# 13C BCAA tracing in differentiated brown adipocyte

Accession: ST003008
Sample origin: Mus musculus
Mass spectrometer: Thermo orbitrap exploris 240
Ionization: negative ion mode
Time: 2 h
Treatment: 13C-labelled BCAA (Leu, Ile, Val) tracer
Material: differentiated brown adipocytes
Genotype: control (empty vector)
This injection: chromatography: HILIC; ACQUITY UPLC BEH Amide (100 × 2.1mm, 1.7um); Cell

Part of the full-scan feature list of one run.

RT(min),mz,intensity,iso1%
3.89,346.046,1.7e5,13
3.89,193.110,1.3e5,-
3.89,257.044,9.0e4,19
3.89,117.010,9.0e4,-
3.89,255.047,8.5e4,-
3.91,580.363,6.5e5,29
3.91,139.985,3.3e5,-
3.91,568.363,2.3e5,34
3.91,224.962,2.2e5,-
3.91,422.268,1.6e5,-
3.91,583.337,1.2e5,-
3.91,556.318,1.1e5,-
3.91,352.130,8.6e4,18
3.92,412.157,9.3e4,-
3.94,530.302,4.6e5,24
3.94,176.039,3.2e5,-
3.94,474.076,1.5e5,-
3.94,566.347,1.2e5,-
3.94,245.103,7.2e4,-
3.95,557.321,5.6e5,22
3.95,192.030,9.5e4,-
3.96,552.331,8.6e5,29
3.96,555.306,1.6e5,-
3.96,528.286,1.4e5,29
3.96,342.130,1.3e5,18
3.96,500.278,1.3e5,-
3.98,480.310,5.0e5,24
3.98,540.331,4.7e5,26
3.98,543.305,1.1e5,-
3.99,478.294,8.2e5,27
3.99,116.007,6.2e5,-
3.99,117.010,3.8e5,10
3.99,190.054,2.3e5,-
3.99,202.085,1.4e5,-
3.99,563.272,7.2e4,-
3.99,540.367,7.2e4,-
4.00,122.073,3.9e5,-
4.00,103.031,3.0e5,-
4.00,466.294,2.8e5,23
4.00,117.056,2.4e5,-
4.00,179.038,1.0e5,-
4.02,197.043,4.9e5,-
4.02,464.278,1.4e5,-
4.02,526.315,1.2e5,22
4.02,177.999,7.8e4,-
4.03,452.278,9.1e5,22
4.03,537.256,9.7e4,-
4.03,133.051,8.9e4,-
4.05,450.263,9.4e5,21
4.05,191.050,8.3e4,-
4.05,535.241,7.3e4,-
4.06,485.092,3.7e5,16
4.06,104.034,2.1e5,-
4.06,202.074,9.4e4,-
4.06,438.263,9.0e4,-
4.07,438.299,1.3e5,-
4.07,179.038,8.5e4,-
4.09,223.082,1.2e5,-
4.10,325.089,7.4e5,10
4.12,224.068,6.5e5,10
4.12,197.043,6.3e5,-
4.12,298.070,6.3e5,10
4.12,155.911,5.2e5,-
4.12,167.837,4.2e5,-
4.12,92.928,4.2e5,-
4.12,157.908,4.1e5,-
4.12,286.051,3.5e5,-
4.12,170.024,2.9e5,6
4.12,94.925,2.6e5,-
4.12,163.840,2.4e5,-
4.12,165.837,2.3e5,-
4.12,171.889,1.5e5,-
4.12,171.832,1.5e5,-
4.12,215.033,1.2e5,-
4.12,319.028,9.9e4,-
4.12,173.886,8.7e4,-
4.12,290.063,8.6e4,-
4.12,170.833,8.1e4,-
4.12,167.834,7.5e4,-
4.12,208.935,7.4e4,-
4.12,365.015,7.1e4,-
4.12,260.044,7.1e4,-
4.14,151.026,4.9e5,-
4.14,262.060,1.1e5,-
4.16,258.055,1.7e5,9
4.16,214.022,8.9e4,-
4.16,448.307,7.3e4,-
4.17,110.976,1.1e6,-
4.17,80.965,7.7e5,-
4.17,165.943,2.6e5,-
4.17,195.953,2.4e5,-
4.17,226.083,2.2e5,10
4.17,244.941,1.9e5,-
4.17,321.051,1.2e5,-
4.17,286.105,1.0e5,-
4.17,168.934,7.7e4,-
4.19,190.859,1.0e5,-
4.19,144.030,9.7e4,-
4.19,192.856,7.2e4,-
4.20,103.031,2.6e5,-
4.21,179.038,9.8e4,-
4.21,210.017,7.1e4,-
4.23,94.925,1.3e5,-
4.23,186.114,7.1e4,-
4.23,155.911,6.8e4,-
4.24,488.092,1.6e5,-
4.26,112.988,1.6e5,-
4.27,172.958,1.6e5,-
4.27,272.035,7.4e4,-
4.28,285.119,1.1e5,13
4.28,203.023,1.0e5,-
4.28,179.038,9.0e4,-
4.28,236.992,8.1e4,15
4.28,288.094,7.5e4,-
4.30,201.026,6.5e5,-
4.30,330.069,2.5e5,11
4.30,164.021,1.6e5,-
4.30,303.050,1.4e5,13
4.30,349.076,9.7e4,-
4.30,352.051,8.1e4,-
4.30,216.981,7.3e4,-
4.30,325.032,7.2e4,-
4.31,283.029,8.3e4,-
4.31,219.978,8.1e4,-
4.31,204.000,7.6e4,16
4.33,179.038,1.0e5,12
4.33,132.029,9.7e4,-
4.34,176.981,8.7e4,-
4.34,192.959,8.5e4,-
4.35,299.007,7.8e4,-
4.35,116.973,7.3e4,-
4.38,134.047,9.4e5,-
4.38,253.033,1.9e5,-
4.41,189.058,5.4e5,-
4.41,115.021,4.5e5,-
4.41,277.024,3.1e5,-
4.41,244.026,2.2e5,-
4.41,225.927,2.1e5,-
4.41,433.144,1.8e5,-
4.41,216.990,1.8e5,-
4.41,189.971,1.3e5,-
4.41,270.976,1.2e5,-
4.41,272.020,1.0e5,-
4.41,114.024,9.7e4,-
4.41,641.091,8.3e4,-
4.41,211.009,8.1e4,-
4.41,192.998,7.6e4,-
4.41,129.018,7.4e4,-
4.41,279.973,7.0e4,-
4.42,87.009,9.0e5,-
4.42,203.074,8.7e5,-
4.42,203.086,6.5e5,-
4.42,92.034,6.1e5,-
4.42,203.087,5.7e5,-
4.42,71.014,4.5e5,-
4.42,162.982,4.1e5,-
4.42,291.058,3.9e5,-
4.42,307.035,3.7e5,-
4.42,288.986,2.7e5,-
4.42,293.034,2.7e5,-
4.42,261.047,2.6e5,-
4.42,217.012,2.3e5,-
4.42,190.052,2.2e5,-
4.42,787.284,2.0e5,-
4.42,243.968,1.6e5,-
4.42,177.957,1.0e5,-
4.42,146.983,1.0e5,-
4.42,185.012,1.0e5,-
4.42,162.940,9.9e4,-
4.42,135.027,7.3e4,-
4.44,247.014,2.4e5,-
4.44,188.061,1.7e5,-
4.44,512.336,1.6e5,-
4.44,313.052,9.0e4,-
4.44,198.908,8.0e4,-
4.44,86.000,6.8e4,-
4.45,98.025,6.2e5,-
4.45,119.035,3.8e5,-
4.45,109.992,1.9e5,-
4.45,114.020,1.5e5,-
4.45,189.034,1.1e5,-
4.45,133.031,1.0e5,-
4.45,206.975,9.7e4,-
4.45,477.075,7.5e4,-
4.47,171.028,5.3e5,-
4.47,224.079,1.0e5,-
4.47,373.060,6.8e4,-
4.48,89.028,3.3e5,-
4.48,174.002,1.5e5,-
4.48,179.038,1.1e5,-
4.51,117.010,2.5e5,-
4.51,231.036,1.6e5,-
4.51,213.052,7.5e4,-
4.53,176.002,1.2e5,-
4.53,304.035,8.3e4,-
4.54,216.990,3.1e5,-
4.54,244.026,1.6e5,-
4.54,287.014,1.5e5,-
4.54,127.001,8.9e4,-
4.55,214.016,2.8e5,-
4.55,165.982,1.8e5,-
4.55,189.971,1.7e5,-
4.55,257.034,1.2e5,-
4.55,290.002,1.2e5,-
4.55,274.024,1.1e5,-
4.57,119.035,3.1e5,-
4.57,124.984,1.8e5,-
4.57,266.090,1.1e5,-
4.58,284.063,4.3e5,9
4.58,257.044,2.0e5,-
4.58,189.040,1.2e5,-
4.58,179.038,9.6e4,-
4.58,524.300,7.1e4,-
4.58,259.040,6.8e4,-
4.59,155.002,5.3e5,6
4.59,166.015,7.2e4,-
4.61,103.040,8.0e5,12
4.61,201.026,7.3e5,-
4.62,111.020,4.8e5,-
4.62,205.071,1.8e5,-
4.62,201.058,9.4e4,-
4.62,167.049,8.1e4,-
4.64,101.024,8.4e5,-
4.64,76.040,3.7e5,-
4.64,124.984,1.8e5,-
4.64,251.075,1.6e5,-
4.64,106.050,1.5e5,-
4.66,526.166,4.0e5,29
4.66,129.031,7.5e4,-
4.66,185.104,7.3e4,-
4.68,599.321,1.1e5,33
4.68,179.038,1.0e5,-
4.69,597.305,2.9e5,31
4.72,242.078,2.3e5,11
4.73,299.007,1.1e5,-
4.73,219.978,1.0e5,-
4.73,204.000,7.1e4,-
4.75,243.062,2.5e5,10
4.75,571.290,9.1e4,30
4.75,306.058,8.1e4,-
4.76,92.928,1.3e5,-
4.76,163.840,1.1e5,-
4.76,165.837,1.0e5,-
4.76,569.274,9.8e4,-
4.76,182.930,9.5e4,-
4.76,190.859,7.9e4,-
4.76,169.834,7.8e4,-
4.78,186.046,5.7e5,-
4.78,192.959,1.0e5,-
4.78,176.981,1.0e5,13
4.78,170.833,9.1e4,-
4.79,318.104,7.0e4,-
4.82,321.092,3.4e5,-
4.82,88.004,1.5e5,-
4.83,305.056,3.2e5,-
4.83,368.051,2.0e5,-
4.83,194.906,1.7e5,-
4.83,341.032,9.5e4,-
4.87,99.006,1.0e5,-
4.89,116.973,9.1e4,-
4.89,143.991,8.6e4,-
4.90,197.043,7.2e5,-
4.93,209.949,2.8e5,-
4.93,341.083,1.7e5,-
4.94,160.061,2.5e5,-
4.94,190.072,2.3e5,-
4.94,526.166,9.4e4,-
4.94,180.042,6.8e4,-
4.96,147.045,1.0e6,10
4.96,87.020,7.3e5,-
4.96,155.002,6.4e5,-
4.96,246.075,5.8e5,10
4.96,163.072,2.5e5,-
4.96,306.084,2.4e5,-
4.96,150.016,2.3e5,-
4.96,351.132,2.1e5,-
4.96,322.061,1.9e5,17
4.96,204.064,1.6e5,-
4.96,103.004,1.4e5,-
4.96,222.030,1.4e5,-
4.96,260.060,1.1e5,-
4.96,275.035,1.1e5,-
4.96,411.141,1.0e5,-
4.96,256.094,8.7e4,-
4.96,262.049,8.3e4,-
4.96,427.119,7.5e4,-
4.97,171.116,1.0e6,-
4.97,204.086,8.5e5,3
4.97,114.936,4.1e5,-
4.97,330.116,3.8e5,9
4.97,261.041,3.7e5,-
4.97,285.086,3.4e5,13
4.97,294.040,2.3e5,-
4.97,288.060,2.1e5,-
4.97,390.143,2.0e5,-
4.97,344.135,1.9e5,-
4.97,224.068,1.6e5,-
4.97,213.052,1.5e5,-
4.97,147.947,1.3e5,-
4.97,249.049,1.3e5,-
4.97,321.051,1.2e5,-
4.97,286.051,1.2e5,-
4.97,263.038,1.1e5,-
4.97,154.089,1.1e5,-
4.97,398.123,1.0e5,-
4.97,203.076,1.0e5,-
4.97,202.089,9.9e4,-
4.97,195.041,8.7e4,-
4.97,319.090,8.0e4,-
4.97,299.070,7.4e4,-
4.97,301.060,7.3e4,-
4.97,450.152,7.1e4,-
4.97,170.109,7.1e4,-
4.98,283.078,6.9e5,10
4.98,116.935,1.7e5,-
4.98,254.125,1.0e5,-
4.98,361.071,7.2e4,-
5.00,256.060,2.2e5,-
5.01,187.042,6.9e5,-
5.03,130.051,8.0e5,6
5.04,123.902,8.1e5,-
5.04,179.056,5.3e5,9
5.04,136.104,3.0e5,-
5.04,170.024,2.2e5,-
5.04,201.088,1.4e5,-
5.04,170.833,1.4e5,-
5.04,135.051,1.2e5,-
5.04,94.925,9.5e4,-
5.04,309.043,9.1e4,-
5.04,136.102,8.7e4,-
5.04,165.837,8.2e4,-
5.04,105.989,7.0e4,-
5.04,172.830,7.0e4,-
5.05,383.130,7.1e5,14
5.05,209.949,4.8e5,19
5.05,324.051,3.4e5,-
5.05,356.111,3.3e5,21
5.05,208.935,3.3e5,-
5.05,86.025,3.2e5,-
5.05,163.072,2.7e5,-
5.05,132.868,2.4e5,-
5.05,258.056,2.1e5,16
5.05,273.067,2.0e5,-
5.05,336.062,2.0e5,-
5.05,258.075,1.9e5,-
5.05,212.835,1.8e5,-
5.05,252.065,1.7e5,-
5.05,318.061,1.7e5,-
5.05,96.970,1.6e5,-
5.05,227.067,1.5e5,-
5.05,235.954,1.4e5,-
5.05,223.798,1.4e5,-
5.05,134.865,1.3e5,-
5.05,221.800,1.3e5,-
5.05,213.018,1.3e5,-
5.05,210.932,1.2e5,-
5.05,297.032,1.2e5,-
5.05,380.156,8.6e4,-
5.05,168.836,8.4e4,-
5.05,260.072,8.3e4,-
5.05,225.796,8.3e4,-
5.05,169.834,7.2e4,-
5.07,279.084,8.1e5,8
5.07,282.085,6.9e5,-
5.07,146.046,5.7e5,-
5.07,316.171,5.3e5,-
5.07,285.094,4.9e5,12
5.07,294.097,4.8e5,-
5.07,295.204,4.4e5,-
5.07,278.119,4.4e5,14
5.07,308.056,3.5e5,-
5.07,232.095,3.2e5,-
5.07,355.212,3.2e5,-
5.07,371.190,2.6e5,-
5.07,125.899,2.4e5,-
5.07,137.105,2.4e5,-
5.07,276.066,2.3e5,-
5.07,144.030,2.3e5,-
5.07,293.176,2.1e5,15
5.07,283.030,2.1e5,-
5.07,172.958,2.0e5,-
5.07,194.066,1.9e5,-
5.07,345.080,1.9e5,-
5.07,176.100,1.6e5,-
5.07,234.085,1.5e5,-
5.07,254.075,1.4e5,-
5.07,127.897,1.4e5,-
5.07,222.098,1.3e5,-
5.07,119.017,1.3e5,-
5.07,323.169,1.2e5,-
5.07,221.085,1.2e5,-
5.07,116.929,1.2e5,-
5.07,300.114,1.1e5,-
5.07,274.143,1.0e5,-
5.07,273.222,9.3e4,-
5.07,191.020,8.9e4,-
5.07,453.193,8.9e4,-
5.07,270.052,8.5e4,-
5.07,377.207,8.2e4,-
5.07,255.047,7.9e4,-
